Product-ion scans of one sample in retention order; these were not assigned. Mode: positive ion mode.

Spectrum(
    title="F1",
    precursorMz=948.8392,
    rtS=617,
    mz=[603.5346, 601.5198, 649.5192, 931.7749, 627.5347, 651.5351, 625.5169, 339.2891, 675.5366, 313.2523],
    rel_int=[100, 80, 61, 44, 24, 21, 11, 9, 7, 6]
)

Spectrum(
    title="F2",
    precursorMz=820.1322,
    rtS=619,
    mz=[523.4777, 551.4962, 579.5112, 575.4911, 579.5469, 495.4384, 547.4595, 521.4523, 575.5159, 520.5517],
    rel_int=[100, 60, 15, 15, 14, 13, 13, 11, 6, 6]
)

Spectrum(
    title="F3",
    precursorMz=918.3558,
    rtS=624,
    mz=[613.8921, 918.3531, 612.8870, 614.8983],
    rel_int=[100, 91, 20, 20]
)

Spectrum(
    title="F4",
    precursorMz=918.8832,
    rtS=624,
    mz=[613.8931, 614.8969, 612.8843, 88.1131, 615.8994],
    rel_int=[100, 84, 9, 6, 5]
)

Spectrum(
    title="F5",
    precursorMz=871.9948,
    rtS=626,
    mz=[601.5311, 589.5098, 853.7465, 575.5027, 576.5012, 574.5059, 265.2605, 784.5728, 601.5179, 574.4781],
    rel_int=[100, 61, 59, 56, 52, 48, 44, 38, 33, 32]
)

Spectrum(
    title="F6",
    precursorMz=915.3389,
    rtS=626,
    mz=[915.3330, 611.8792, 610.8733, 612.8849, 613.8910, 609.8638],
    rel_int=[100, 49, 47, 30, 12, 5]
)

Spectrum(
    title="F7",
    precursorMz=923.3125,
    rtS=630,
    mz=[923.3080, 577.5295, 88.1133, 577.5012, 625.5281, 623.5095, 651.5184, 652.5275, 634.8902],
    rel_int=[100, 2, 1, 1, 1, 1, 1, 1, 1]
)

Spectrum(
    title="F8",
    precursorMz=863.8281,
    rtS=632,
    mz=[590.5229, 564.5070, 566.5223, 576.5062, 563.5032, 578.5220, 589.5190, 604.5379, 565.5189, 575.5035],
    rel_int=[100, 94, 61, 59, 52, 51, 45, 37, 35, 29]
)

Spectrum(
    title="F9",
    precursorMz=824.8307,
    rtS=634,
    mz=[551.5027, 523.4722, 579.5353],
    rel_int=[100, 23, 17]
)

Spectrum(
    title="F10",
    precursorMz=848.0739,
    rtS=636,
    mz=[575.5103, 551.5259, 602.5046, 577.5189, 575.4788, 830.8435, 552.5137, 576.5289, 548.4553],
    rel_int=[100, 53, 51, 27, 27, 22, 18, 9, 9]
)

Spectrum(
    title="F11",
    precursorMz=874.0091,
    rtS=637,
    mz=[576.5153, 856.7448, 600.5090, 577.5256, 599.4948, 576.4882, 603.5549, 575.4915, 574.5057, 576.6136],
    rel_int=[100, 75, 73, 55, 54, 52, 46, 41, 41, 39]
)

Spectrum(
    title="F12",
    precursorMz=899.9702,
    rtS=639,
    mz=[600.5045, 882.7593, 602.5292, 599.5038, 882.8647, 578.5154, 603.5333, 604.5409, 601.5348, 601.4955],
    rel_int=[100, 98, 78, 49, 40, 37, 31, 29, 26, 18]
)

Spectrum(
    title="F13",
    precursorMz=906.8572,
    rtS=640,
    mz=[606.5447, 605.5377, 607.5502, 604.5316, 608.5625, 603.5282, 609.5634, 889.8053, 633.5699, 576.5084],
    rel_int=[100, 98, 90, 67, 37, 35, 27, 19, 13, 11]
)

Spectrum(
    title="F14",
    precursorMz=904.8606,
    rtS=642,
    mz=[605.5472, 603.5335, 604.5392, 607.5584, 602.5225, 606.5547, 631.5665, 887.7997, 577.5167, 575.5018],
    rel_int=[100, 63, 40, 22, 19, 16, 15, 10, 9, 7]
)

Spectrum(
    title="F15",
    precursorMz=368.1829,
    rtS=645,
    mz=[145.0948, 159.1343, 173.1304, 297.2585, 280.0916, 147.1149, 101.0646, 227.1814, 158.1074, 160.1258],
    rel_int=[100, 90, 73, 55, 53, 48, 48, 48, 45, 40]
)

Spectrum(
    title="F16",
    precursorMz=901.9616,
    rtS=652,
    mz=[602.5174, 604.5328, 601.5123, 605.5559, 602.5475, 579.5391, 603.5250, 577.5065, 577.5498, 884.8647],
    rel_int=[100, 98, 81, 62, 43, 39, 38, 36, 36, 31]
)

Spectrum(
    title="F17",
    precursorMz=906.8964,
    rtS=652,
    mz=[607.5601, 605.5455, 606.5543, 604.5392, 577.5189, 633.5809, 603.5355, 609.5726, 608.5707, 889.8158],
    rel_int=[100, 88, 68, 60, 35, 33, 17, 17, 16, 6]
)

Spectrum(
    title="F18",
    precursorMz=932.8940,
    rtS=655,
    mz=[633.5817, 603.5300, 631.5643, 635.5961, 605.5504, 659.5986, 632.5678, 577.5195, 915.8326, 575.5029],
    rel_int=[100, 69, 39, 24, 22, 18, 14, 11, 10, 9]
)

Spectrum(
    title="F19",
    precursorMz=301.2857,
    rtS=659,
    mz=[301.2886, 180.9798, 132.9364, 241.0354, 245.0579, 284.2872, 214.1546, 147.1157, 161.1361, 284.1812],
    rel_int=[100, 68, 22, 16, 14, 12, 12, 9, 9, 7]
)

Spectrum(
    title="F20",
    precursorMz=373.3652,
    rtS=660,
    mz=[373.3637, 357.0642, 268.9933, 357.0918, 355.0735, 177.1536, 163.1371, 357.0838, 195.2038, 73.0485],
    rel_int=[100, 18, 15, 6, 5, 4, 4, 4, 4, 3]
)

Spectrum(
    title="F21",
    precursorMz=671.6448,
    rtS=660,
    mz=[371.3587, 370.3569, 671.6530, 372.3617, 369.3510, 303.2254, 370.3872, 245.2204, 235.2336, 135.1173],
    rel_int=[100, 98, 67, 58, 32, 20, 8, 6, 6, 6]
)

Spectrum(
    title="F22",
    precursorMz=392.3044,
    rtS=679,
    mz=[149.0228, 150.0259, 167.0341, 280.1616, 168.0361, 279.1573, 71.0870],
    rel_int=[100, 55, 14, 7, 6, 5, 4]
)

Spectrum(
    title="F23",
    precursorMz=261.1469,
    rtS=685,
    mz=[98.9753, 140.0008, 99.9794, 160.0358, 160.0012, 201.0623, 159.0318, 158.9948, 141.0059, 226.1865],
    rel_int=[100, 27, 26, 24, 17, 15, 14, 12, 10, 9]
)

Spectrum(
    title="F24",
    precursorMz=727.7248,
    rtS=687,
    mz=[727.7324, 359.2189, 531.5054, 517.4923, 503.4804, 643.6392, 725.3765, 347.3598, 585.6363, 629.6149],
    rel_int=[100, 2, 1, 1, 1, 1, 1, 1, 1, 1]
)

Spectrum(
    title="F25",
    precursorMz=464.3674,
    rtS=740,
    mz=[464.3719, 447.1175, 74.0979, 343.0156, 431.0838, 429.0844, 341.0166, 342.0174, 223.0635, 88.1114],
    rel_int=[100, 71, 57, 48, 39, 19, 17, 7, 7, 6]
)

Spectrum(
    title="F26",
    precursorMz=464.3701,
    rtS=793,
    mz=[464.3740, 447.1203, 74.0980, 431.0909, 343.0152, 341.0211, 342.0224, 429.0912, 447.3460, 147.0647],
    rel_int=[100, 83, 65, 61, 60, 21, 15, 12, 11, 9]
)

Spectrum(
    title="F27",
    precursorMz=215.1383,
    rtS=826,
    mz=[113.9510, 154.9771, 173.1279, 215.1366, 131.0817, 131.9613, 89.0354, 174.0082, 69.9630, 71.9421],
    rel_int=[100, 84, 45, 28, 21, 15, 11, 10, 8, 7]
)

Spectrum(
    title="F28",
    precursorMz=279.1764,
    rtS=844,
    mz=[149.0226, 98.9760, 159.0324, 158.9964, 201.0463, 219.0538, 219.0903, 205.0857, 121.0295],
    rel_int=[100, 92, 59, 39, 37, 16, 15, 9, 4]
)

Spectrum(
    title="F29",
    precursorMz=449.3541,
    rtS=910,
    mz=[59.0629],
    rel_int=[100]
)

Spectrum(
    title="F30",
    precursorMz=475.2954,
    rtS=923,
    mz=[363.1725, 475.2973, 307.1119, 419.2365, 251.0459, 353.1487, 415.2609, 440.3924, 392.2369, 419.2166],
    rel_int=[100, 98, 46, 40, 38, 12, 11, 11, 9, 8]
)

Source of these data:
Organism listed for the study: Homo sapiens
Study: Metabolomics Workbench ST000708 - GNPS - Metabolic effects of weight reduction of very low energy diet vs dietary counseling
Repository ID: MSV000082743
